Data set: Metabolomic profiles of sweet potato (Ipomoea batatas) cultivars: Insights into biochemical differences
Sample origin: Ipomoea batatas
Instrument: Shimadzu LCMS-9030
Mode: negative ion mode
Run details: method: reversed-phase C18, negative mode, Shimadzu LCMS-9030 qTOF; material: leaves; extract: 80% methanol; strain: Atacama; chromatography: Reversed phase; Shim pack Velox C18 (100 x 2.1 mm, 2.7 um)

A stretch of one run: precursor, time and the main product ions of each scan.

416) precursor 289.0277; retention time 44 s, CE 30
103.0355,6;
110.0238,5;
115.0043,11;
191.0559,100

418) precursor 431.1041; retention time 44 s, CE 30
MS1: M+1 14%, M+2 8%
191.0547,100

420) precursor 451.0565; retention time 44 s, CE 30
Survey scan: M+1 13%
135.0448,72;
191.0559,100

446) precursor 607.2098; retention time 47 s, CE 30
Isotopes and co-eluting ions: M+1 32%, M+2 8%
185.0237,5;
191.0213,5;
191.0562,100

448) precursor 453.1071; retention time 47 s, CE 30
317.0555,100

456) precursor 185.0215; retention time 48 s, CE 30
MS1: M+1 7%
110.9851,100

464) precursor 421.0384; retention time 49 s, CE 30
111.0079,21;
191.0203,8;
191.0554,100

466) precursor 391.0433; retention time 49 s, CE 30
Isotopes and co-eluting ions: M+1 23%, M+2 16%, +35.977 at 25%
135.0451,26;
216.9889,100

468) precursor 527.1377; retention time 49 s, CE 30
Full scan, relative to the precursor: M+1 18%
110.9842,24;
185.0218,100;
191.0562,20

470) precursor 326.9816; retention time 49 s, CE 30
111.0078,33;
191.0552,100

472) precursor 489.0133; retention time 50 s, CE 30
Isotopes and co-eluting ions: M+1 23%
135.0458,14;
179.0346,57;
191.0559,100

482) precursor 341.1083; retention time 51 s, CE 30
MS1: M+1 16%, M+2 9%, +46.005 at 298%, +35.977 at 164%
161.0234,100

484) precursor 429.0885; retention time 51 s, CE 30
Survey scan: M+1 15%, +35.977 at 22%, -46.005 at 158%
127.0404,9;
191.0551,100

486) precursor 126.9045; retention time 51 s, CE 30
126.9042,100

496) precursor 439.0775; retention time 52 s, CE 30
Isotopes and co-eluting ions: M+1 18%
369.1628,100

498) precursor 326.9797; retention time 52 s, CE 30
111.0076,32;
171.7619,20;
191.0549,100

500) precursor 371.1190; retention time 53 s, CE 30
135.0440,10;
173.0470,12;
191.0562,100

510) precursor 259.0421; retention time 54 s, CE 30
111.0452,71;
191.0570,100

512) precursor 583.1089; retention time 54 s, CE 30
191.0218,33;
191.0566,15;
216.9902,17;
391.0432,100

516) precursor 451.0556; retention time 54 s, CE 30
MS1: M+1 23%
110.9336,21;
191.0558,100

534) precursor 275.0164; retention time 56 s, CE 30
191.0562,100

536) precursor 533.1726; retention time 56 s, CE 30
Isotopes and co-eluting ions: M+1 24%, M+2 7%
191.0559,100

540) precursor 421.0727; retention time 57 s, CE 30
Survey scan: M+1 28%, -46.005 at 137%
173.5194,5;
191.0564,100;
201.0153,22;
375.0682,19

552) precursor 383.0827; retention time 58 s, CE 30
191.0560,100

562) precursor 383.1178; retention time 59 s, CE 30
103.0549,5;
127.0376,8;
191.0555,100;
321.9672,3

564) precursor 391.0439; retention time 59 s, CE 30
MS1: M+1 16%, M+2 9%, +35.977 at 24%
135.0460,36;
172.9984,38;
179.0343,56;
216.9898,100

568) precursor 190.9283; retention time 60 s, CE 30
108.0202,94;
109.0287,100;
111.0085,56

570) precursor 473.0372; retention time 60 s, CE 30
191.0558,100

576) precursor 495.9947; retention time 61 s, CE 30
135.6532,100

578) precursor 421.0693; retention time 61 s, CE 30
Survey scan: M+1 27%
179.0342,38;
191.0561,100;
201.0157,69;
375.0702,54

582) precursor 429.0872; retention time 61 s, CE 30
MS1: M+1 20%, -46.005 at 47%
173.0469,6;
191.0557,100;
191.5250,11

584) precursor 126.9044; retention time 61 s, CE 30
126.9054,100

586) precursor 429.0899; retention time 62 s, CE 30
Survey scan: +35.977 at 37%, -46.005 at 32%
191.0551,100

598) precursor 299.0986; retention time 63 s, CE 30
126.9033,100

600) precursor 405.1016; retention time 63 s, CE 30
191.0550,100

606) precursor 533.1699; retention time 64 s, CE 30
191.0554,100

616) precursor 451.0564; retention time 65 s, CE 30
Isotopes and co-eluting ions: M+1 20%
191.0582,100

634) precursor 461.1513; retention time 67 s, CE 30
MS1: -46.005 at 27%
272.0380,100

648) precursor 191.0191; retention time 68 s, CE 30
108.0214,100

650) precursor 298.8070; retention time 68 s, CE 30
126.9042,100

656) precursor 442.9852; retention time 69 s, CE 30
280.9533,100

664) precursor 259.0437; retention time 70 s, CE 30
191.0569,100

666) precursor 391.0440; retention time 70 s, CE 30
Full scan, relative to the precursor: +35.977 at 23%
135.0450,100

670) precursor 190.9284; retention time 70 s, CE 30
105.5495,34;
109.0297,100

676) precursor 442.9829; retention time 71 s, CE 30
191.0572,100;
280.9502,70;
375.0668,77

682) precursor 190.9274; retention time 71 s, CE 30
109.0272,77;
111.0080,100

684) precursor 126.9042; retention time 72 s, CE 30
126.9043,100

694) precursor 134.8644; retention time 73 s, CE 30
134.8625,100

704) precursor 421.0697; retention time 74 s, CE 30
157.0237,41;
201.0151,100;
375.0703,74

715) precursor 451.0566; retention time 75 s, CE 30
191.0542,100

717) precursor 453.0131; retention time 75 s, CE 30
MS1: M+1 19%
234.9677,100
